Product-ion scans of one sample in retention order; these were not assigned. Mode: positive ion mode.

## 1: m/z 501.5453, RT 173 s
83.9951 : 39,
86.0473 : 62,
100.0197 : 17,
116.0097 : 28,
118.0138 : 32,
120.0158 : 34,
136.0035 : 40,
154.9755 : 17,
155.0061 : 41,
159.0136 : 18,
185.0713 : 55,
186.0722 : 20,
213.0553 : 36,
215.0359 : 17,
216.0384 : 20,
217.0275 : 58,
218.0255 : 17,
226.9955 : 17,
229.0421 : 100,
230.0423 : 29,
245.0052 : 25,
286.0459 : 23,
297.0340 : 18,
355.3152 : 18,
376.0469 : 19,
383.0404 : 64,
399.0097 : 29,
473.0487 : 33

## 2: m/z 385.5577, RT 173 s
83.9962 : 11,
86.0475 : 92,
87.0497 : 11,
116.0070 : 11,
120.0171 : 100,
132.0320 : 52,
166.0008 : 10,
169.0507 : 19,
171.0612 : 47,
171.0851 : 10,
183.0647 : 11,
184.0474 : 36,
197.0299 : 29,
198.0344 : 27,
199.0473 : 36,
213.0643 : 11,
227.9428 : 12,
229.0418 : 11,
238.9577 : 10,
244.0064 : 9,
245.0134 : 11,
274.9817 : 12,
296.0522 : 17,
298.0720 : 16,
314.0346 : 13,
321.0460 : 11,
342.0188 : 28,
350.9580 : 11

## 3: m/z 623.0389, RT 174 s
86.0485 : 6,
156.0212 : 11,
166.9978 : 7,
184.0147 : 6,
211.9980 : 12,
229.0428 : 100,
230.0451 : 10,
281.0134 : 17,
282.0178 : 6,
308.9966 : 12,
326.0544 : 5,
327.0522 : 5,
395.0063 : 14,
423.0162 : 4,
440.0377 : 15,
447.0112 : 4,
606.0167 : 15,
607.0165 : 6,
623.0350 : 5

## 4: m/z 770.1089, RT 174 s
98.0031 : 6,
120.0168 : 14,
121.0204 : 6,
125.9893 : 8,
166.0012 : 5,
167.0291 : 8,
171.0593 : 10,
195.0116 : 8,
196.0183 : 5,
197.0303 : 6,
199.0439 : 10,
217.0245 : 28,
217.0496 : 5,
218.0321 : 4,
229.0482 : 4,
245.0060 : 20,
263.0133 : 9,
279.0362 : 19,
298.0794 : 4,
327.9897 : 6,
360.0184 : 15,
376.0410 : 13,
395.0674 : 11,
473.0479 : 100,
474.0542 : 32,
476.0491 : 4,
572.0759 : 12,
770.1129 : 29

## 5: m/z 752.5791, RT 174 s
120.0182 : 5,
183.0582 : 10,
184.0628 : 5,
195.0156 : 10,
211.0387 : 10,
229.9999 : 6,
244.0098 : 4,
263.0114 : 41,
264.0146 : 4,
294.0358 : 5,
360.0178 : 100,
361.0222 : 26,
365.0448 : 4,
524.0696 : 4,
750.9971 : 5

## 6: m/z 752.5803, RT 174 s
86.0479 : 4,
125.9903 : 5,
169.0526 : 6,
183.0575 : 17,
195.0147 : 5,
211.0394 : 8,
263.0123 : 25,
264.0136 : 8,
308.0492 : 12,
360.0185 : 100,
361.0197 : 23,
383.0382 : 5,
427.0558 : 5,
459.0303 : 4,
523.5662 : 5,
573.5741 : 4,
621.5763 : 5

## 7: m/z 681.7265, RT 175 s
86.0461 : 12,
125.9875 : 10,
169.0518 : 15,
173.0413 : 18,
185.0140 : 9,
198.0354 : 15,
199.0282 : 10,
211.9970 : 11,
226.0080 : 21,
229.0435 : 15,
229.9999 : 11,
242.9878 : 12,
244.0087 : 20,
263.0107 : 35,
267.0044 : 10,
294.0288 : 11,
324.0248 : 13,
339.9993 : 29,
360.0203 : 100,
361.0184 : 24,
409.0343 : 9,
453.0303 : 14,
565.5676 : 10,
622.9839 : 9,
638.0385 : 9,
653.0367 : 10,
653.0659 : 12,
654.0474 : 15

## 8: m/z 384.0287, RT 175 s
98.9189 : 7,
104.9761 : 7,
114.0329 : 13,
126.0257 : 13,
154.0146 : 17,
181.9790 : 7,
185.0701 : 13,
188.7836 : 7,
199.0428 : 6,
204.9805 : 8,
215.0355 : 34,
216.0383 : 7,
217.0099 : 6,
218.9886 : 6,
239.0270 : 9,
256.9354 : 9,
267.0031 : 100,
268.0074 : 20,
300.9630 : 7,
304.9749 : 10,
317.0188 : 9,
319.9771 : 6,
320.8879 : 7,
343.9832 : 8,
379.0064 : 7,
381.9708 : 6,
382.4509 : 9,
384.0233 : 7

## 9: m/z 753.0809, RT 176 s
86.0471 : 5,
125.9874 : 5,
263.0115 : 20,
344.0192 : 5,
360.0180 : 100,
361.0222 : 20,
459.0392 : 7

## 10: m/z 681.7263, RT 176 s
115.0223 : 20,
152.9898 : 19,
195.0203 : 21,
197.0368 : 15,
213.0133 : 22,
229.0472 : 48,
229.9995 : 100,
231.0066 : 22,
244.0084 : 18,
287.9798 : 16,
315.0286 : 16,
327.0740 : 16,
360.0207 : 28,
361.0233 : 25,
376.9995 : 15,
397.0636 : 20,
407.9830 : 21,
409.0442 : 30,
424.0353 : 20,
428.0622 : 15,
441.0222 : 15,
449.4221 : 15,
454.0108 : 17,
546.0276 : 21,
555.9843 : 28,
577.4560 : 17,
679.0004 : 18,
679.9675 : 36

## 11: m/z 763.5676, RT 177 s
86.0462 : 14,
147.0001 : 29,
167.0361 : 15,
180.0117 : 27,
182.0258 : 21,
194.0166 : 13,
196.0743 : 14,
222.9616 : 15,
227.0084 : 31,
229.0398 : 17,
230.0012 : 15,
237.0766 : 18,
244.0103 : 100,
247.0352 : 17,
263.0093 : 21,
265.0578 : 20,
266.0637 : 19,
293.0465 : 46,
360.0191 : 46,
376.0122 : 17,
409.0891 : 19,
517.0536 : 31,
518.0519 : 18,
526.0112 : 14,
707.0549 : 28,
707.5468 : 20,
760.0698 : 14,
763.5657 : 26

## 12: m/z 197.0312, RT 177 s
98.0095 : 5,
100.0250 : 6,
120.0219 : 3,
141.0609 : 4,
142.9395 : 3,
150.0145 : 4,
153.9974 : 6,
166.8896 : 4,
169.0473 : 14,
173.9297 : 4,
178.0098 : 3,
180.8521 : 3,
183.9368 : 6,
187.9509 : 4,
197.0312 : 100

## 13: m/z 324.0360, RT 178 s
86.0498 : 4,
95.0055 : 4,
117.0060 : 4,
121.0154 : 10,
135.0204 : 3,
137.0007 : 10,
139.0051 : 4,
145.0109 : 3,
146.0085 : 3,
150.0015 : 7,
151.0128 : 7,
151.0459 : 16,
152.0214 : 8,
177.9807 : 8,
179.0297 : 40,
180.0554 : 3,
197.0333 : 5,
207.0103 : 13,
228.9513 : 3,
235.9996 : 4,
249.8810 : 4,
275.9266 : 3,
276.0362 : 5,
296.9007 : 4,
300.8780 : 4,
300.9716 : 4,
304.0158 : 3,
324.0336 : 100

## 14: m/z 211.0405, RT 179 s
85.9357 : 1,
86.0118 : 2,
86.0472 : 19,
88.8771 : 2,
93.9965 : 3,
98.0076 : 2,
112.0147 : 2,
114.0314 : 8,
123.0341 : 3,
125.9170 : 2,
126.0573 : 1,
131.8616 : 2,
144.9502 : 2,
148.9187 : 2,
150.9717 : 3,
153.9945 : 5,
154.9963 : 3,
155.0793 : 2,
157.0076 : 1,
167.0297 : 2,
169.9881 : 2,
183.0585 : 5,
184.0593 : 2,
194.0245 : 2,
195.0447 : 2,
211.0409 : 100

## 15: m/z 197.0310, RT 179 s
99.0092 : 8,
113.0122 : 4,
119.0160 : 11,
123.0284 : 5,
124.0328 : 3,
131.9289 : 3,
137.9420 : 5,
151.0123 : 4,
153.9895 : 3,
160.9073 : 5,
164.9933 : 3,
169.0439 : 13,
170.0472 : 5,
174.9454 : 5,
181.9905 : 5,
197.0308 : 100

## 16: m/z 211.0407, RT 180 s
86.0279 : 6,
86.0467 : 16,
95.9874 : 6,
98.0067 : 6,
131.8602 : 3,
136.9863 : 6,
138.0490 : 7,
152.9888 : 4,
153.9956 : 9,
157.9469 : 4,
168.8569 : 6,
183.0582 : 18,
184.9841 : 5,
185.0145 : 7,
192.0077 : 7,
192.9590 : 4,
211.0416 : 100

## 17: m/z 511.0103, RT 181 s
129.9979 : 37,
131.0016 : 8,
227.0080 : 65,
228.0113 : 7,
229.0443 : 26,
254.9886 : 100,
255.9924 : 10,
282.9717 : 49,
283.9774 : 7,
379.9755 : 5

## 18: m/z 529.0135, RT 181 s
127.0222 : 5,
129.9982 : 40,
155.0017 : 6,
227.0065 : 82,
228.0120 : 7,
229.0430 : 26,
252.7802 : 4,
254.9893 : 100,
255.9919 : 21,
282.9709 : 71,
283.9707 : 12,
379.9808 : 18,
380.9785 : 8

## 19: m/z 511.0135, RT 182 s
112.9976 : 6,
116.0103 : 16,
129.9983 : 42,
132.0059 : 9,
133.9021 : 9,
162.9532 : 8,
187.0292 : 7,
204.9131 : 8,
218.9661 : 6,
224.9420 : 6,
227.0076 : 78,
229.0458 : 39,
240.9267 : 6,
251.9843 : 6,
254.9590 : 7,
254.9899 : 100,
270.8294 : 7,
282.9722 : 34,
284.0010 : 8,
288.8103 : 8,
297.9914 : 6,
298.8336 : 6,
329.0488 : 9,
361.9547 : 6,
379.9757 : 7,
403.9524 : 7,
438.5322 : 8,
497.9655 : 6

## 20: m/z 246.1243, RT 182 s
82.8935 : 1,
88.0256 : 5,
98.0059 : 2,
106.0294 : 4,
120.0167 : 3,
125.0027 : 2,
127.9959 : 2,
151.0478 : 2,
153.9973 : 4,
160.9305 : 2,
164.9760 : 1,
166.9766 : 2,
184.9287 : 1,
192.9079 : 1,
202.1172 : 1,
205.0338 : 1,
214.9140 : 1,
217.0225 : 2,
219.0475 : 2,
221.9108 : 2,
227.9190 : 1,
228.1226 : 5,
233.9982 : 2,
246.1238 : 100

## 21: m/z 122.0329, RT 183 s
79.0080 : 15,
102.9988 : 10,
105.0123 : 100,
106.9645 : 5,
113.8847 : 5,
122.0321 : 22

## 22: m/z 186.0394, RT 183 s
74.8921 : 9,
74.9814 : 17,
86.9041 : 6,
87.0564 : 11,
88.9892 : 5,
92.9866 : 10,
112.0525 : 9,
112.8626 : 5,
115.9017 : 8,
115.9389 : 11,
126.9722 : 8,
127.0301 : 30,
133.9169 : 11,
145.0270 : 27,
148.8852 : 5,
151.9244 : 10,
157.0547 : 6,
158.9898 : 10,
160.9876 : 10,
163.0342 : 100,
164.0369 : 9,
181.0419 : 9

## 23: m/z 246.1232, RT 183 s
90.9987 : 8,
106.0328 : 7,
120.0190 : 24,
142.9997 : 7,
153.9907 : 10,
154.9026 : 9,
154.9838 : 10,
155.9780 : 7,
167.9226 : 9,
188.9703 : 11,
189.0103 : 6,
192.9445 : 7,
197.0284 : 4,
203.7855 : 5,
217.0255 : 6,
226.1113 : 10,
228.1236 : 5,
246.1261 : 100

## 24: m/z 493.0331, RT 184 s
105.9921 : 6,
124.0081 : 10,
154.0466 : 19,
169.0334 : 9,
174.8756 : 8,
193.9673 : 17,
194.0213 : 100,
215.0345 : 8,
223.0355 : 45,
229.0516 : 7,
235.0287 : 7,
269.0204 : 16,
279.0023 : 61,
279.9984 : 20,
280.9979 : 8,
282.0145 : 12,
300.0182 : 6,
321.9743 : 6,
339.9425 : 7,
348.0229 : 15,
376.0043 : 25,
424.7741 : 7,
445.0506 : 7,
447.0507 : 28,
450.5181 : 6,
470.0518 : 6,
475.0385 : 8,
493.0277 : 11

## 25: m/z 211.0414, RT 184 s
86.0454 : 20,
87.0521 : 6,
114.0325 : 6,
115.0314 : 3,
116.8534 : 3,
119.0119 : 3,
122.9481 : 4,
127.0043 : 4,
138.0568 : 4,
143.9216 : 5,
151.0010 : 3,
152.0526 : 3,
155.0760 : 6,
164.9254 : 5,
171.0253 : 3,
171.9042 : 4,
183.0565 : 6,
192.0119 : 3,
194.9826 : 5,
211.0419 : 100

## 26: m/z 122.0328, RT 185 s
79.0092 : 11,
105.0134 : 100,
122.0325 : 14

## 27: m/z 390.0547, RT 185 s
91.0051 : 9,
119.0117 : 11,
120.0180 : 13,
120.0325 : 11,
129.0082 : 8,
132.0110 : 24,
145.0056 : 10,
159.0138 : 9,
188.0513 : 79,
189.0636 : 13,
199.0820 : 8,
203.8190 : 12,
231.0331 : 13,
245.0430 : 16,
264.9211 : 16,
273.0287 : 23,
277.0229 : 96,
278.0197 : 12,
297.0022 : 10,
298.9253 : 9,
305.9364 : 9,
307.7376 : 10,
352.9702 : 10,
353.0659 : 10,
366.9574 : 9,
378.0090 : 17,
383.3409 : 11,
390.0569 : 100

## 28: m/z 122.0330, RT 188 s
79.0074 : 12,
105.0141 : 100,
106.0167 : 9,
122.0329 : 15

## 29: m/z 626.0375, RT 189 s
116.0087 : 11,
141.0318 : 7,
177.9721 : 31,
178.9704 : 7,
183.0602 : 63,
202.0323 : 6,
205.9603 : 15,
206.8719 : 7,
211.0424 : 79,
212.0468 : 12,
229.0453 : 13,
238.9491 : 6,
263.0172 : 7,
273.0021 : 78,
274.0122 : 21,
300.9857 : 50,
301.9863 : 6,
326.0523 : 100,
327.0598 : 22,
353.2476 : 7,
360.0255 : 15,
397.9973 : 56,
398.9885 : 17,
416.9598 : 7,
511.0361 : 16,
512.0405 : 11,
548.7739 : 8,
622.7347 : 14

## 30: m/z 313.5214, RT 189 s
98.0130 : 14,
116.0102 : 49,
116.9172 : 13,
120.0163 : 17,
126.9714 : 9,
148.9849 : 14,
155.0307 : 8,
155.9250 : 15,
159.9666 : 13,
163.9659 : 11,
168.9292 : 12,
173.0255 : 9,
177.9747 : 100,
183.0614 : 17,
183.9476 : 16,
187.9556 : 15,
204.9731 : 9,
204.9928 : 13,
205.9580 : 10,
225.9954 : 21,
230.9776 : 12,
250.1164 : 13,
270.9678 : 12,
272.8937 : 11,
273.0040 : 86,
275.0103 : 15,
283.8296 : 16,
300.9893 : 40

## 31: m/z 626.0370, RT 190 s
155.0082 : 24,
159.9719 : 33,
177.9762 : 75,
178.9741 : 19,
183.0568 : 50,
185.8969 : 18,
187.9488 : 14,
196.8076 : 13,
205.9370 : 19,
205.9575 : 39,
206.9613 : 32,
211.0437 : 75,
216.9679 : 14,
229.0425 : 14,
273.0053 : 100,
290.9487 : 15,
300.9916 : 100,
301.9939 : 18,
320.9364 : 20,
326.0537 : 97,
327.0544 : 19,
343.8910 : 16,
397.9991 : 65,
398.9944 : 30,
464.9064 : 13,
511.0349 : 30,
543.1310 : 21,
622.7507 : 19

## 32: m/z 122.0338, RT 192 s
102.9997 : 4,
105.0145 : 100,
106.0165 : 11,
122.0353 : 16

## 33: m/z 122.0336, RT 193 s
79.0032 : 6,
105.0136 : 100,
106.0148 : 13,
122.0348 : 37

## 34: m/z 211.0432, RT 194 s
84.9059 : 4,
98.0085 : 6,
106.9064 : 4,
114.0310 : 11,
115.8979 : 4,
116.9252 : 3,
125.9202 : 3,
127.0084 : 2,
138.0595 : 3,
148.9368 : 3,
150.0485 : 4,
153.9946 : 2,
154.9991 : 2,
155.0781 : 6,
158.9982 : 5,
166.0404 : 3,
167.0740 : 4,
168.0044 : 5,
168.9754 : 4,
171.9995 : 3,
183.0650 : 9,
184.9349 : 4,
187.9478 : 4,
198.8733 : 3,
211.0443 : 100

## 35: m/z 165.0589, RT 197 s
79.0094 : 9,
82.0188 : 66,
83.0268 : 10,
84.9098 : 8,
93.0191 : 18,
96.0261 : 55,
102.9192 : 10,
104.9817 : 8,
106.9961 : 10,
111.0598 : 45,
115.9986 : 16,
117.9913 : 12,
120.0183 : 17,
120.9873 : 5,
121.0418 : 25,
123.0295 : 8,
125.9189 : 5,
128.9911 : 8,
136.0145 : 7,
138.0587 : 100,
143.9255 : 7,
146.9357 : 6,
149.9122 : 8,
156.0623 : 15,
161.9198 : 5,
165.0604 : 9

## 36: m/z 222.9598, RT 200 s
84.9116 : 53,
114.0339 : 61,
114.8738 : 33,
121.0161 : 72,
124.9296 : 81,
128.9201 : 56,
132.8934 : 58,
143.0171 : 81,
150.9486 : 67,
162.9506 : 61,
191.9147 : 69,
198.9046 : 42,
200.8749 : 47,
200.9116 : 67,
206.9345 : 53,
207.9387 : 42,
209.9125 : 72,
211.0457 : 64,
222.9617 : 100

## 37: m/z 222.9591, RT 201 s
75.0007 : 21,
83.0047 : 24,
112.9318 : 15,
114.0345 : 14,
114.9766 : 16,
118.9321 : 13,
121.0406 : 14,
136.9394 : 19,
137.9174 : 19,
148.9502 : 12,
152.8782 : 16,
168.8351 : 24,
174.9037 : 29,
178.8829 : 32,
178.9924 : 14,
184.9018 : 14,
190.9121 : 28,
191.9149 : 18,
198.8642 : 21,
201.9773 : 21,
202.9724 : 26,
203.9324 : 19,
206.9354 : 60,
207.9328 : 38,
208.9108 : 96,
209.9086 : 38,
210.9056 : 28,
222.9594 : 100

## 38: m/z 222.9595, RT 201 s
84.9107 : 18,
97.0550 : 21,
132.9380 : 18,
141.8906 : 16,
157.9565 : 14,
166.9510 : 16,
177.8740 : 14,
184.8479 : 13,
190.9089 : 16,
198.8779 : 15,
206.9352 : 96,
207.9409 : 45,
208.9138 : 43,
209.9075 : 11,
214.8828 : 16,
222.9611 : 100

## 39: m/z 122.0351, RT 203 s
79.0104 : 11,
105.0157 : 100,
106.0166 : 5,
122.0364 : 21

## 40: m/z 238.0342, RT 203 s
98.9212 : 6,
109.0106 : 4,
135.9491 : 5,
136.0460 : 20,
137.0259 : 9,
150.0559 : 11,
162.0103 : 7,
165.8815 : 5,
177.0438 : 6,
178.0396 : 97,
179.0389 : 7,
192.9832 : 4,
214.8531 : 4,
228.9969 : 6,
238.0331 : 100

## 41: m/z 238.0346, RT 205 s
84.9834 : 8,
91.0065 : 8,
108.0050 : 7,
116.0068 : 5,
119.0238 : 8,
136.0471 : 13,
148.0064 : 20,
148.9429 : 6,
150.0104 : 4,
162.0087 : 7,
163.0312 : 8,
178.0372 : 41,
180.0435 : 6,
182.9240 : 6,
197.0263 : 6,
207.9926 : 5,
229.0006 : 9,
232.9177 : 6,
238.0358 : 100

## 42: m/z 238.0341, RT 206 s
108.0234 : 3,
109.0464 : 2,
113.9280 : 3,
120.0230 : 6,
121.0286 : 4,
130.8955 : 3,
132.9792 : 2,
136.0451 : 14,
137.0274 : 6,
148.0052 : 8,
149.0088 : 4,
151.0269 : 4,
152.9844 : 2,
160.8294 : 2,
178.0377 : 51,
179.0416 : 7,
180.0443 : 2,
196.0362 : 5,
238.0342 : 100

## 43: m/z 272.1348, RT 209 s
74.8871 : 6,
80.9036 : 9,
86.0110 : 10,
86.0490 : 10,
106.0310 : 10,
120.0198 : 10,
130.8630 : 8,
155.0030 : 10,
158.9241 : 8,
170.9185 : 8,
174.8963 : 7,
181.0828 : 7,
206.0130 : 6,
224.9447 : 6,
228.8668 : 8,
229.7806 : 6,
232.0066 : 7,
237.0137 : 12,
246.8166 : 7,
251.0162 : 6,
252.7943 : 6,
253.0063 : 6,
254.0271 : 10,
254.1319 : 100,
254.8771 : 10,
255.1016 : 13,
255.1319 : 8,
258.7271 : 7

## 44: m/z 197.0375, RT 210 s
74.8868 : 4,
124.0492 : 8,
125.9853 : 4,
128.8889 : 7,
151.0499 : 8,
153.0282 : 4,
154.0025 : 19,
156.9071 : 3,
161.0387 : 4,
169.0540 : 10,
195.0169 : 8,
197.0374 : 100

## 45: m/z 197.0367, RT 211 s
74.8906 : 4,
98.0070 : 12,
100.0169 : 4,
113.0155 : 4,
115.8814 : 3,
123.0303 : 3,
124.0496 : 6,
133.9051 : 2,
149.9354 : 3,
153.9988 : 14,
155.0090 : 4,
169.0406 : 3,
169.0588 : 6,
174.8801 : 6,
174.9123 : 7,
184.9283 : 4,
192.9310 : 6,
197.0353 : 100

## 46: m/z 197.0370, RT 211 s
98.0087 : 12,
100.0272 : 3,
111.9530 : 5,
113.0103 : 4,
122.0482 : 4,
124.0541 : 14,
149.8854 : 4,
152.9929 : 3,
153.9989 : 2,
154.8973 : 3,
167.8942 : 4,
169.0571 : 4,
197.0374 : 100

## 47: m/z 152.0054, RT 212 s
90.9911 : 20,
107.9779 : 16,
115.9466 : 13,
116.9835 : 15,
120.0013 : 9,
122.9868 : 34,
123.9444 : 20,
128.9801 : 17,
129.0025 : 31,
129.1488 : 19,
131.8412 : 6,
132.9939 : 48,
134.8769 : 13,
137.9996 : 100,
139.0021 : 20,
139.9148 : 10,
140.9989 : 25,
148.9097 : 13,
150.0019 : 23

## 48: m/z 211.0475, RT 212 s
86.0490 : 17,
87.0171 : 4,
98.0073 : 17,
108.9917 : 5,
110.0101 : 5,
137.9443 : 3,
155.0824 : 8,
155.9296 : 3,
159.9529 : 3,
167.0316 : 4,
167.8757 : 4,
175.9476 : 4,
183.0650 : 4,
188.8944 : 4,
195.0318 : 6,
211.0479 : 100

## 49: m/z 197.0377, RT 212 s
98.0059 : 10,
100.0222 : 6,
137.9998 : 7,
152.9121 : 4,
153.0167 : 4,
154.0012 : 16,
169.0596 : 10,
177.9479 : 4,
181.0102 : 4,
197.0381 : 100

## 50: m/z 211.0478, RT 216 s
75.0794 : 3,
86.0519 : 19,
95.9910 : 5,
98.0085 : 16,
114.0369 : 9,
125.0083 : 7,
134.8510 : 5,
140.0800 : 6,
148.9617 : 5,
152.9913 : 5,
154.0041 : 17,
157.0137 : 5,
161.9275 : 6,
183.0701 : 19,
188.8754 : 3,
188.9227 : 6,
194.0257 : 6,
200.9857 : 6,
206.8706 : 8,
211.0479 : 100

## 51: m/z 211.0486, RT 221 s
86.0522 : 11,
88.9757 : 2,
98.0173 : 2,
114.0331 : 1,
127.9803 : 1,
139.0137 : 1,
141.9823 : 3,
143.9316 : 2,
145.9439 : 1,
154.0048 : 3,
165.9202 : 2,
166.0476 : 1,
179.9978 : 2,
183.0656 : 2,
184.0330 : 1,
184.9346 : 2,
191.9681 : 1,
192.0325 : 3,
195.0471 : 2,
211.0487 : 100

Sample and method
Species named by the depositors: Homo sapiens
Instrument: maXis
Extract: SPE, 100% methanol elution
Strain: Actinomyces gerencseriae F0344
Setting: aerobic
Medium: tryptic soy broth
Material: culture supernatant
Method: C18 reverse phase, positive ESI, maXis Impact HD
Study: HMP cultures full set
